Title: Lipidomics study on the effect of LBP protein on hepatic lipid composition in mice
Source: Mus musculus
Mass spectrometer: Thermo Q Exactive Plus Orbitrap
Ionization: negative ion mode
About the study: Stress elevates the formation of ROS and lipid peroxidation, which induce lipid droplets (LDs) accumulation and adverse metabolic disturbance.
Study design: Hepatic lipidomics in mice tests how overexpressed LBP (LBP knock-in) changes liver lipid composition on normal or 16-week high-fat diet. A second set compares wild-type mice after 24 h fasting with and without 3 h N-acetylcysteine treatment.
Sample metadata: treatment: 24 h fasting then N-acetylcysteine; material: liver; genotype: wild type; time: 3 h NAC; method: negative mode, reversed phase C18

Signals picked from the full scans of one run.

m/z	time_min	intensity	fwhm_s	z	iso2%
712.839	4.23	7.8e4	10	-	-
718.856	4.23	7.3e4	18	-	-
692.620	4.23	6.8e4	18	-	-
354.151	4.23	6.6e4	11	-	-
225.897	4.23	6.6e4	12	-	-
456.862	4.23	6.5e4	34	-	-
248.922	4.23	6.3e4	19	-	-
333.135	4.23	6.1e4	15	-	-
638.835	4.23	5.6e4	7	-	-
323.221	4.23	5.5e4	7	-	-
793.709	4.23	5.4e4	6	-	-
343.264	4.23	5.3e4	8	-	-
545.272	4.23	5.3e4	12	-	-
431.112	4.26	2.1e5	12	-	-
432.114	4.26	1.3e5	12	-	-
288.936	4.26	1.2e5	29	-	-
789.568	4.26	1.1e5	12	-	-
435.116	4.26	9.7e4	11	-	-
301.238	4.26	8.2e4	20	-	-
330.899	4.26	6.0e4	31	-	-
666.843	4.26	6.0e4	29	-	-
620.412	4.28	8.4e5	5	1	-
817.599	4.28	5.2e5	7	1	-
701.345	4.30	1.4e5	10	1	-
816.603	4.30	1.1e5	7	-	-
528.239	4.30	1.1e5	7	-	-
1496.196	4.30	8.6e4	5	1	-
929.576	4.30	8.4e4	18	-	-
646.428	4.32	9.3e5	5	1	14
400.147	4.32	7.5e5	5	1	34
749.612	4.32	4.4e5	9	1	11
235.926	4.32	3.9e5	26	-	-
249.978	4.32	3.9e5	24	-	-
693.549	4.32	2.7e5	10	-	-
410.176	4.32	2.6e5	8	1	-
635.507	4.32	1.3e5	7	-	-
472.176	4.32	1.3e5	7	-	-
439.888	4.32	9.7e4	26	-	-
463.216	4.32	9.1e4	9	-	-
748.614	4.32	8.9e4	8	-	-
373.257	4.32	8.6e4	9	-	-
656.886	4.32	6.7e4	20	-	-
397.226	4.32	5.5e4	15	-	-
417.224	4.32	5.4e4	15	-	-
508.876	4.35	3.6e5	29	-	-
472.347	4.35	2.5e5	11	1	-
446.331	4.35	2.2e5	9	-	-
536.169	4.35	2.2e5	15	1	-
534.356	4.35	2.0e5	15	1	-
309.174	4.35	2.0e5	22	-	-
399.256	4.35	1.5e5	11	-	-
563.505	4.35	1.3e5	10	-	-
449.161	4.35	1.3e5	20	-	-
601.389	4.35	1.1e5	12	-	-
424.177	4.35	9.1e4	18	-	-
388.875	4.35	9.0e4	22	-	-
443.223	4.35	7.9e4	8	-	-
221.902	4.35	7.4e4	20	-	-
765.438	4.35	7.4e4	11	-	-
415.227	4.35	7.0e4	7	-	-
379.922	4.35	7.0e4	26	-	-
599.126	4.35	6.8e4	11	-	-
221.024	4.35	6.7e4	29	-	-
615.169	4.35	6.0e4	16	-	-
379.179	4.37	6.9e5	18	1	-
206.972	4.37	6.5e5	23	-	-
446.906	4.37	6.1e5	31	1	-
390.870	4.37	4.8e5	23	1	14
394.891	4.37	2.4e5	30	-	-
377.273	4.37	2.3e5	15	-	-
311.169	4.37	2.3e5	12	-	-
476.278	4.37	1.7e5	11	-	-
367.285	4.37	1.7e5	25	-	-
660.429	4.37	1.5e5	12	-	-
493.205	4.37	1.4e5	12	-	-
650.869	4.37	1.3e5	27	-	-
360.881	4.37	1.1e5	10	-	-
767.438	4.37	9.6e4	11	-	-
384.178	4.37	8.8e4	15	-	-
514.224	4.37	8.4e4	16	-	-
677.139	4.37	7.7e4	15	-	-
568.269	4.37	7.6e4	10	-	-
319.228	4.37	6.3e4	23	-	-
761.438	4.37	6.1e4	11	-	-
340.203	4.37	5.5e4	10	-	-
492.899	4.37	5.4e4	31	-	-
279.163	4.37	5.3e4	12	-	-
788.459	4.37	5.2e4	8	-	-
457.298	4.39	7.2e5	14	1	-
232.931	4.39	6.1e5	22	1	-
524.278	4.39	5.6e5	12	1	10
299.919	4.39	5.2e5	23	-	-
310.931	4.39	5.1e5	30	-	-
242.943	4.39	4.5e5	33	-	-
304.914	4.39	3.8e5	31	-	-
229.937	4.39	3.5e5	20	-	-
478.294	4.39	3.1e5	12	1	-
396.891	4.39	3.0e5	29	-	-
848.508	4.39	2.9e5	15	1	23
325.184	4.39	2.6e5	12	1	-
